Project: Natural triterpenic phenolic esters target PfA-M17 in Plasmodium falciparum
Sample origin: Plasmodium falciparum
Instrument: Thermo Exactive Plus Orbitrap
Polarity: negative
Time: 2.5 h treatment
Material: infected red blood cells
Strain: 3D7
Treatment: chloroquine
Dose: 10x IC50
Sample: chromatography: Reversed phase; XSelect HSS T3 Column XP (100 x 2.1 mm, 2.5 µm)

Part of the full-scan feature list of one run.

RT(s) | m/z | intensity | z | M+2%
917 | 142.123 | 1.1e6 | - | -
917 | 141.092 | 8.7e5 | 1 | -
918 | 723.191 | 2.4e6 | 1 | 6
918 | 860.132 | 9.3e5 | 1 | -
918 | 371.537 | 5.5e6 | 2 | -
918 | 744.082 | 3.4e6 | 1 | 7
918 | 241.478 | 1.2e6 | 2 | -
918 | 391.309 | 1.2e6 | 1 | 30
918 | 684.168 | 1.1e6 | 1 | -
919 | 284.222 | 3.3e6 | 1 | -
919 | 172.097 | 1.3e6 | 1 | -
919 | 300.217 | 9.5e5 | 1 | -
920 | 246.941 | 3.9e6 | 1 | 2
920 | 158.922 | 6.3e5 | - | -
920 | 244.154 | 4.2e6 | 1 | -
920 | 397.306 | 1.1e6 | - | -
920 | 479.203 | 5.8e5 | 2 | -
921 | 428.130 | 7.3e5 | 2 | -
921 | 681.950 | 6.3e5 | 1 | -
922 | 252.991 | 2.2e6 | 2 | -
923 | 258.134 | 7.0e5 | 1 | -
923 | 126.500 | 6.4e5 | - | -
924 | 274.165 | 3.6e6 | 1 | -
924 | 186.113 | 1.4e6 | 1 | -
924 | 154.123 | 4.6e6 | - | -
924 | 191.092 | 2.9e6 | - | -
924 | 270.207 | 2.5e6 | 1 | -
924 | 415.353 | 2.0e6 | - | -
924 | 296.186 | 1.9e6 | 1 | -
924 | 883.159 | 1.2e6 | - | -
924 | 528.235 | 8.2e5 | 2 | -
925 | 506.002 | 2.6e6 | 1 | -
925 | 366.927 | 1.1e6 | - | -
925 | 244.191 | 5.7e5 | - | -
926 | 290.160 | 9.8e5 | 1 | -
926 | 401.014 | 2.0e6 | 1 | -
926 | 200.092 | 1.3e6 | 1 | -
926 | 325.601 | 1.2e6 | 2 | -
926 | 230.139 | 8.7e5 | 1 | -
926 | 239.987 | 8.0e5 | - | -
926 | 652.209 | 6.2e5 | 1 | -
927 | 282.147 | 4.9e6 | - | -
928 | 286.165 | 2.3e6 | 1 | -
928 | 527.969 | 9.2e5 | - | -
928 | 246.164 | 6.0e5 | - | -
928 | 174.953 | 5.8e5 | - | -
928 | 230.175 | 5.3e5 | 1 | -
928 | 306.191 | 5.2e6 | - | -
928 | 226.144 | 3.6e6 | 1 | -
928 | 238.071 | 1.2e6 | 1 | -
928 | 427.123 | 8.9e5 | 2 | -
930 | 214.181 | 3.4e6 | - | -
930 | 195.150 | 1.2e6 | 1 | -
930 | 307.195 | 8.4e5 | - | -
930 | 505.971 | 6.5e5 | - | -
930 | 247.174 | 5.6e6 | 1 | -
930 | 282.147 | 5.4e6 | 1 | 34
930 | 228.160 | 1.7e6 | 1 | -
930 | 141.016 | 1.2e6 | - | -
930 | 334.223 | 1.1e6 | 1 | -
930 | 292.176 | 9.2e5 | 1 | -
931 | 343.259 | 2.1e6 | 1 | -
931 | 350.218 | 6.2e5 | 1 | -
932 | 357.275 | 5.9e5 | 1 | -
932 | 390.249 | 5.5e5 | - | -
932 | 411.394 | 8.1e5 | 1 | -
932 | 430.120 | 6.9e5 | 1 | -
933 | 386.254 | 8.8e5 | 1 | -
933 | 533.416 | 1.7e6 | 1 | -
933 | 406.280 | 1.3e6 | 1 | -
933 | 501.334 | 9.0e5 | 1 | -
934 | 395.290 | 1.2e6 | 1 | -
934 | 520.002 | 8.1e5 | 1 | -
934 | 402.249 | 7.6e5 | 1 | -
934 | 332.207 | 6.3e5 | 1 | -
934 | 461.359 | 5.6e5 | 1 | -
936 | 416.264 | 6.2e5 | 1 | -
936 | 300.253 | 2.1e6 | 1 | -
936 | 392.265 | 9.1e5 | - | -
937 | 420.133 | 5.5e5 | 2 | -
937 | 346.606 | 9.6e5 | 2 | -
937 | 316.212 | 6.1e5 | - | -
938 | 254.066 | 1.7e6 | 1 | -
939 | 258.134 | 7.0e5 | 1 | -
940 | 385.306 | 5.6e5 | 1 | -
941 | 577.770 | 1.4e6 | 2 | -
941 | 298.238 | 4.3e6 | 1 | 2
942 | 288.145 | 1.0e6 | 1 | -
942 | 289.165 | 1.8e6 | 1 | -
942 | 360.257 | 7.2e5 | - | -
944 | 359.254 | 2.7e6 | - | -
944 | 355.260 | 9.7e5 | 1 | -
944 | 335.210 | 5.6e5 | 1 | 38
945 | 509.745 | 7.5e5 | 2 | -
945 | 533.416 | 1.6e6 | 1 | 7
949 | 420.260 | 1.4e6 | 1 | 3
949 | 271.202 | 9.4e5 | 1 | -
950 | 256.228 | 3.4e6 | 1 | -
952 | 401.338 | 1.2e6 | 1 | 3
952 | 371.059 | 1.1e6 | 1 | 4
